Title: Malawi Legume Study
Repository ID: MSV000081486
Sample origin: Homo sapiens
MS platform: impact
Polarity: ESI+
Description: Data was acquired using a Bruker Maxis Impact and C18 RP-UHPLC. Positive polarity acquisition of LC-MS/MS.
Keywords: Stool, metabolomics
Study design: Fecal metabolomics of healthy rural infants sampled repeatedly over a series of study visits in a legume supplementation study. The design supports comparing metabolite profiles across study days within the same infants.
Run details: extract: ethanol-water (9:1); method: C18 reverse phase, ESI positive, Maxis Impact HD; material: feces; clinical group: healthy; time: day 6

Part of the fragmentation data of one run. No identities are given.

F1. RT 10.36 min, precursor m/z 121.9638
# m/z (Th),rel_int [%]
120.986,8
121.964,100
122.075,14
122.096,16

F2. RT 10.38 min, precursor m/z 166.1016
# m/z (Th),rel_int [%]
84.045,10
84.082,3
124.052,3
124.087,52
125.070,10
149.091,7
151.027,4
166.098,100

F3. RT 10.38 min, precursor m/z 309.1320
# m/z (Th),rel_int [%]
90.972,11
106.947,5
158.968,4
169.034,5
172.984,8
175.017,7
195.953,9
195.973,7
214.013,4
240.963,14
241.006,5
241.037,5
268.989,5
307.004,5
309.131,100

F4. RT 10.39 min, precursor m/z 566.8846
# m/z (Th),rel_int [%]
90.977,17
147.016,7
158.962,15
183.016,6
226.953,100
229.009,6
236.228,7
249.143,7
253.112,8
264.270,6
282.277,15
294.939,19
299.303,6
361.144,6
362.922,29
392.958,6
397.280,9
400.996,7
430.912,15
431.892,8
432.991,7
492.877,6
499.387,6
541.999,6
543.068,6
563.839,6
564.125,9
564.379,12

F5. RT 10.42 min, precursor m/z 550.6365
# m/z (Th),rel_int [%]
80.947,1
104.992,1
118.971,1
158.962,3
191.021,1
213.972,1
216.921,1
226.956,2
249.020,1
255.056,1
255.152,1
264.264,1
284.907,1
296.332,2
298.347,14
299.349,3
300.361,1
319.058,1
346.245,1
349.027,1
481.211,1
482.999,1
487.961,1
501.866,1
504.914,1
508.963,1
548.617,1
550.629,100

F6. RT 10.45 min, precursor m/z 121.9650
# m/z (Th),rel_int [%]
82.064,7
95.059,7
98.941,8
121.966,100

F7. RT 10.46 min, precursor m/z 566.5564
# m/z (Th),rel_int [%]
87.977,10
90.977,31
104.005,15
129.018,9
155.186,15
158.965,41
173.118,12
226.955,100
227.963,35
230.995,10
236.238,15
254.252,13
264.272,38
268.968,9
294.936,11
295.896,18
310.304,19
332.018,9
359.936,10
362.926,57
400.992,9
430.912,49
548.541,68
549.546,12
563.363,17
563.571,12
564.642,10
564.750,11

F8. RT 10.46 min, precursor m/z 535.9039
# m/z (Th),rel_int [%]
90.975,5
135.001,3
169.050,2
177.090,2
196.995,3
234.013,2
255.983,3
281.296,23
282.279,100
283.278,18
299.310,18
300.312,8
301.002,3
301.121,3
301.866,3
310.313,4
334.931,3
384.122,3
396.970,3
399.168,3
400.941,3
407.018,3
413.810,3
452.225,3
488.128,4
493.017,3
533.305,4
533.353,4

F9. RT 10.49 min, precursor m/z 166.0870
# m/z (Th),rel_int [%]
84.045,4
123.095,6
124.065,4
124.087,100
125.087,9
125.973,3
126.063,5
137.080,4
138.091,6
148.086,7
149.077,5
